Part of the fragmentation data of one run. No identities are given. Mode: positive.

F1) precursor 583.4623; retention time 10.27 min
(137.0947 4)
(278.2776 4)
(541.4399 7)
(581.2600 6)
(581.3724 6)
(581.5123 6)
(581.5547 4)
(583.4658 100)

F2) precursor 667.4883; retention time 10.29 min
(171.0113 11)
(172.0184 6)
(189.0155 26)
(226.9298 6)
(226.9530 10)
(261.0417 6)
(264.2593 5)
(299.1268 6)
(301.1415 83)
(302.1385 15)
(407.3484 9)
(411.2417 25)
(555.3514 15)
(583.4174 6)
(583.4502 6)
(664.5599 8)
(665.5131 10)
(667.4923 100)

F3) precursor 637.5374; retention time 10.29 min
(109.0671 6)
(149.1384 4)
(170.9682 5)
(199.1031 9)
(226.9584 7)
(245.0875 4)
(257.1760 4)
(264.2679 4)
(267.1258 7)
(346.1882 5)
(355.2002 4)
(569.3875 5)
(579.3781 5)
(634.5098 17)
(635.3806 4)
(635.4332 16)
(635.5026 25)
(637.5353 100)

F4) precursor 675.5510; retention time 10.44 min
(139.0338 15)
(209.0777 19)
(225.0654 16)
(293.2104 36)
(325.1898 22)
(325.2127 36)
(329.2502 19)
(347.2588 15)
(531.4727 15)
(605.5140 54)
(606.5165 28)
(617.4924 39)
(618.4700 28)
(672.5574 28)
(672.5859 30)
(673.4995 36)
(673.5806 82)
(675.5436 100)

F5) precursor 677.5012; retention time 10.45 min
(139.0418 9)
(195.0657 6)
(200.9588 6)
(209.1205 5)
(291.1908 6)
(293.2047 9)
(313.1595 10)
(533.4200 11)
(575.4636 5)
(606.5174 9)
(617.4711 33)
(618.4797 7)
(674.5027 7)
(674.5872 8)
(675.4837 7)
(675.5319 22)
(675.6808 5)
(677.5012 100)

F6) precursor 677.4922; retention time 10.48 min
(139.0333 5)
(195.1068 4)
(209.1159 9)
(223.1265 4)
(247.2013 4)
(253.1000 5)
(293.2093 4)
(313.1649 6)
(325.2018 4)
(329.2439 4)
(519.4207 4)
(617.4730 18)
(618.4704 6)
(674.5831 11)
(675.4503 9)
(675.5296 22)
(675.5760 18)
(677.4941 100)

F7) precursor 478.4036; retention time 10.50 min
(111.1161 5)
(251.1269 4)
(263.0352 3)
(476.3847 3)
(478.3978 100)

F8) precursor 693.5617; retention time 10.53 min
(170.0743 7)
(184.0773 11)
(216.9223 7)
(223.1303 6)
(226.9502 6)
(237.1412 7)
(301.1438 6)
(302.1415 6)
(365.2657 6)
(413.2733 14)
(414.2789 6)
(519.4383 5)
(589.4854 11)
(625.5483 5)
(690.6063 6)
(691.4703 10)
(691.5266 21)
(693.5613 100)

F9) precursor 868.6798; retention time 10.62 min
(127.1170 5)
(158.9607 6)
(190.9661 5)
(226.9489 10)
(542.2535 9)
(597.4902 6)
(604.5378 5)
(645.5449 6)
(798.4667 15)
(799.4695 6)
(799.5244 8)
(800.5093 6)
(804.5696 6)
(826.4553 6)
(868.6884 100)

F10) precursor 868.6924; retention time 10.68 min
(142.9198 6)
(142.9482 7)
(147.1211 6)
(164.9244 8)
(219.1049 6)
(226.9511 10)
(254.0089 6)
(335.1801 6)
(362.9318 7)
(542.2272 7)
(542.2587 7)
(582.4123 6)
(611.3884 6)
(798.4286 6)
(798.5030 22)
(799.4786 13)
(801.6248 8)
(868.6919 100)

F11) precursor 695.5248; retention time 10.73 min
(158.9669 7)
(189.0162 13)
(302.1441 6)
(308.2152 5)
(327.1408 8)
(411.2466 40)
(412.2599 11)
(435.3930 7)
(557.4865 7)
(583.3922 11)
(584.3988 7)
(627.5241 6)
(692.5635 6)
(692.6183 8)
(693.4525 6)
(693.5151 10)
(693.5458 10)
(695.5159 100)

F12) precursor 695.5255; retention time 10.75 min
(221.0712 3)
(226.9497 5)
(299.1264 4)
(301.1413 18)
(374.3858 4)
(411.2545 20)
(412.2594 9)
(413.2398 3)
(414.2661 4)
(435.3396 4)
(435.3860 8)
(583.3646 9)
(583.4287 8)
(584.3867 10)
(631.5703 3)
(693.5038 6)
(693.5577 9)
(695.5172 100)

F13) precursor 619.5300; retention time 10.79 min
(142.9387 29)
(209.0832 24)
(235.1244 25)
(246.9692 25)
(310.2365 25)
(329.9564 30)
(349.9610 26)
(393.9668 30)
(476.0065 27)
(477.9708 31)
(539.9288 23)
(540.0009 86)
(558.0145 43)
(616.4925 28)
(616.5509 39)
(617.3773 28)
(617.4213 27)
(617.5402 100)

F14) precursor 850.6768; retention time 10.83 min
(135.0003 6)
(142.9445 9)
(146.9929 5)
(158.9628 6)
(203.1859 5)
(226.9480 15)
(237.0131 5)
(251.0889 5)
(349.2554 5)
(356.0561 6)
(630.5099 6)
(711.5910 12)
(712.5617 7)
(717.6220 6)
(718.6311 5)
(847.6620 9)
(848.6575 13)
(850.6802 100)

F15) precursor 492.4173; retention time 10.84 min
(105.0356 5)
(135.0118 4)
(419.3942 4)
(490.4603 6)
(492.4171 100)

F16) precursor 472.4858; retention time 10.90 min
(135.0047 10)
(199.0096 6)
(337.1032 6)
(432.9633 5)
(472.4815 100)

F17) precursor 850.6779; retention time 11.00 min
(146.9890 7)
(184.9784 7)
(195.1079 4)
(206.1688 4)
(223.1002 4)
(226.9538 9)
(265.1756 4)
(306.8792 4)
(546.4420 4)
(581.0134 4)
(611.4492 4)
(781.5887 5)
(782.5778 7)
(783.5952 5)
(846.5596 7)
(847.6437 5)
(848.6625 7)
(850.6818 100)

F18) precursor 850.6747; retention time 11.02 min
(146.9643 6)
(184.0800 5)
(193.1928 5)
(199.0152 5)
(210.0846 5)
(302.1324 5)
(363.2440 5)
(450.3693 5)
(465.3063 5)
(480.4237 5)
(539.4496 5)
(688.3284 5)
(716.5954 6)
(757.7108 5)
(782.5266 5)
(782.5623 6)
(783.5814 12)
(850.6810 100)

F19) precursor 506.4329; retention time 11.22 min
(239.0197 5)
(503.3670 8)
(506.4320 100)

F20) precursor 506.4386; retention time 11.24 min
(142.9437 5)
(212.9330 5)
(373.2234 5)
(437.1796 5)
(506.4311 100)

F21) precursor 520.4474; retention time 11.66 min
(176.0570 4)
(219.0873 4)
(365.1739 4)
(453.2504 5)
(520.4490 100)

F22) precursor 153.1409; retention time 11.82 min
(108.0848 5)
(125.1082 16)
(153.1397 100)

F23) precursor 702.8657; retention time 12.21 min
(158.9661 21)
(184.0725 16)
(226.9517 100)
(362.9260 10)

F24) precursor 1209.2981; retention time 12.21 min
(158.9714 7)
(226.9527 31)
(227.9528 5)
(243.9480 4)
(294.9304 5)
(362.9234 8)
(430.9241 9)
(498.8624 6)
(560.2712 4)
(566.8951 9)
(697.2305 6)
(770.8605 4)
(798.5109 5)
(808.5881 4)
(1207.0928 5)
(1207.1759 25)
(1207.3027 88)
(1209.3009 100)

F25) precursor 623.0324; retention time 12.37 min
(245.9362 6)
(287.9453 6)
(289.9461 13)
(290.9220 7)
(331.9555 11)
(351.9567 7)
(393.9704 26)
(413.9824 20)
(415.9727 11)
(455.9905 19)
(457.9802 8)
(475.9940 38)
(477.9890 38)
(540.0063 100)
(541.0073 12)
(558.0099 36)
(559.0234 6)
(623.0313 92)

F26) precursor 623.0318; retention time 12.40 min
(287.9415 5)
(289.9417 6)
(331.9528 14)
(333.9486 7)
(351.9594 13)
(373.9617 8)
(393.9706 20)
(411.9795 6)
(413.9827 24)
(415.9725 16)
(455.9865 24)
(457.9802 7)
(475.9937 33)
(477.9899 42)
(540.0056 100)
(541.0059 11)
(558.0194 33)
(623.0314 84)

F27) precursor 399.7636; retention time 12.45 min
(115.9617 34)
(117.9573 14)
(121.1058 15)
(131.9746 9)
(133.9727 46)
(135.9673 10)
(151.9828 31)
(184.0498 19)
(184.0749 84)
(229.9934 9)
(253.9946 9)
(256.0026 100)
(264.2716 38)
(265.2683 12)
(274.0174 40)
(297.0327 9)
(339.2226 9)
(373.9665 16)

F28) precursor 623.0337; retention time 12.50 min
(289.9405 7)
(291.9377 8)
(331.9550 15)
(351.9577 7)
(373.9624 7)
(393.9709 25)
(395.9643 6)
(413.9772 16)
(415.9726 16)
(455.9832 20)
(457.9807 8)
(475.9946 27)
(477.9894 39)
(478.9981 7)
(540.0055 100)
(541.0106 12)
(558.0138 33)
(623.0333 90)

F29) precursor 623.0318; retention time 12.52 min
(269.9368 5)
(287.9505 7)
(289.9468 10)
(291.9384 5)
(329.9586 7)
(331.9536 12)
(351.9602 8)
(393.9702 26)
(413.9774 18)
(415.9711 20)
(455.9898 26)
(457.9818 9)
(475.9955 25)
(477.9872 42)
(540.0075 94)
(541.0070 13)
(558.0160 33)
(623.0305 100)

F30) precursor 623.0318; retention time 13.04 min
(289.9438 6)
(329.9550 5)
(331.9547 12)
(351.9592 11)
(353.9537 5)
(373.9669 5)
(393.9710 22)
(413.9747 15)
(415.9718 13)
(455.9860 20)
(457.9824 7)
(475.9914 23)
(477.9880 38)
(540.0067 100)
(541.0109 13)
(558.0160 32)
(559.0157 5)
(623.0330 82)

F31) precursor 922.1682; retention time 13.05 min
(301.1409 100)
(302.1472 11)
(303.1506 6)
(644.0059 5)

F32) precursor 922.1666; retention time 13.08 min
(301.0795 9)
(301.1405 100)
(302.1441 18)

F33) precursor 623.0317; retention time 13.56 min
(269.9368 6)
(289.9453 7)
(291.9384 6)
(331.9544 14)
(351.9607 10)
(393.9696 23)
(395.9658 6)
(413.9742 16)
(415.9715 14)
(455.9867 18)
(457.9793 8)
(475.9928 24)
(477.9877 44)
(478.9876 6)
(540.0060 100)
(541.0104 9)
(558.0177 34)
(623.0323 85)

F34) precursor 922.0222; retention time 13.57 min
(301.1416 100)
(302.1440 18)
(644.0051 5)
(922.0171 31)

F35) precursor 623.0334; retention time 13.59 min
(289.9441 7)
(290.9327 5)
(331.9551 14)
(333.9511 6)
(351.9616 10)
(391.9766 5)
(393.9696 24)
(413.9734 19)
(415.9699 14)
(455.9877 22)
(457.9798 7)
(475.9945 23)
(477.9918 36)
(540.0059 100)
(541.0087 12)
(558.0170 31)
(559.0248 5)
(623.0305 84)

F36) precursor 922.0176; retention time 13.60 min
(301.1419 100)
(302.1539 18)
(342.1740 4)
(644.0191 9)
(922.0152 21)

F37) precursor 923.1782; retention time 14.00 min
(301.0824 7)
(301.1407 100)
(302.1013 6)
(302.1355 15)
(303.1443 7)
(644.0248 7)

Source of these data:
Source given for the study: animalia
MS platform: maXis
Preparation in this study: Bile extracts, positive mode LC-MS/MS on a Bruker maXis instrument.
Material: bile
Method: positive mode LC-MS/MS, maXis
Dataset: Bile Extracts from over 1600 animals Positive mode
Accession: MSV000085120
